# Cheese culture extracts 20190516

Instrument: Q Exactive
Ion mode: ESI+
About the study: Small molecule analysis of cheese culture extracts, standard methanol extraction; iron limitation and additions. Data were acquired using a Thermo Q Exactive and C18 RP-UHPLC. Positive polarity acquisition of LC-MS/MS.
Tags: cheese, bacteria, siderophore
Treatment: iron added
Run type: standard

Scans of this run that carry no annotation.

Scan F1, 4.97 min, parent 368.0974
strong (>30%): 200.0742 202.0691 212.0743 214.0690 368.0990
medium (5-30%): 182.0633 190.0323 192.0273 201.0771 203.0733 213.0772 215.0730 248.0574
weak (<5%): 184.0586

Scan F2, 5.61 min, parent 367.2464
strong (>30%): 367.2446
medium (5-30%): 56.0807 70.9477 73.9669 80.9479 90.9768 92.8987 245.8878 280.1702 336.1700

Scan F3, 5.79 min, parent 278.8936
strong (>30%): 80.9481 149.0236
medium (5-30%): 64.9779 90.9768
weak (<5%): 73.8850 81.0702 100.1000 219.0584

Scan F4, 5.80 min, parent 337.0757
strong (>30%): 80.9481 337.0743
medium (5-30%): 82.9451 90.9768 110.8806 325.8482
weak (<5%): 78.9966

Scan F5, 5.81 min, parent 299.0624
strong (>30%): 299.0623
medium (5-30%): 91.0574 197.8908 215.9025 253.8818 283.0304
weak (<5%): 53.9920 80.9480 190.0340 227.0183 276.8989 284.0296 285.0325

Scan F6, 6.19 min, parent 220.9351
strong (>30%): 90.9768
medium (5-30%): 84.9599 109.0142

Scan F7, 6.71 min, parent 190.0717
strong (>30%): 149.0237 167.0558
medium (5-30%): 121.0286 149.0437 150.0270 169.0350
weak (<5%): 151.0244 168.0558 190.0723

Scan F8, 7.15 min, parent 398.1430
strong (>30%): 230.0273 398.1429
medium (5-30%): 57.0706 64.9780 80.9482 82.9451
weak (<5%): 51.9143 66.9860

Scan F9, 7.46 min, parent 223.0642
strong (>30%): 223.0644
medium (5-30%): 51.9067 58.0247 73.0474 119.0490 139.9510 163.0399 178.1229

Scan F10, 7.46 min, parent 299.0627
strong (>30%): 299.0623
medium (5-30%): 80.9481 160.9199 281.0512 282.0528 283.0294 284.0312 285.0294
weak (<5%): 106.9724

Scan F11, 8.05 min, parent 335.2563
strong (>30%): 335.2561
medium (5-30%): 80.9482 90.9766 91.8697 149.0240 315.0271
weak (<5%): 118.9199 175.1790 182.0129 291.1680 298.9066

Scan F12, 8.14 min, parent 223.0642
strong (>30%): 91.8658 107.9671 119.0493 178.1222 223.0643
medium (5-30%): 155.9751 164.9206

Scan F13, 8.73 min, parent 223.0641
strong (>30%): 91.8685 164.9217 178.1210 223.0659
medium (5-30%): 64.9779

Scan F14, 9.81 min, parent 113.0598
strong (>30%): 67.0546 113.0599
medium (5-30%): 55.0549 57.0705 59.9448 70.0655 70.9826 71.0496 71.0609 71.0859 72.0813 86.0603 95.0493 96.0806

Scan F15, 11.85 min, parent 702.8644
strong (>30%): 90.9768 158.9645 226.9521
medium (5-30%): 362.9284
weak (<5%): 95.0569 105.9324 216.9223 218.1815 247.0518 418.8291 430.9178 556.9579

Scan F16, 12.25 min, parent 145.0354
strong (>30%): 121.9664 122.0195
medium (5-30%): 62.9296 84.9600 97.0077 118.0654 145.0356
weak (<5%): 102.9705 103.9559
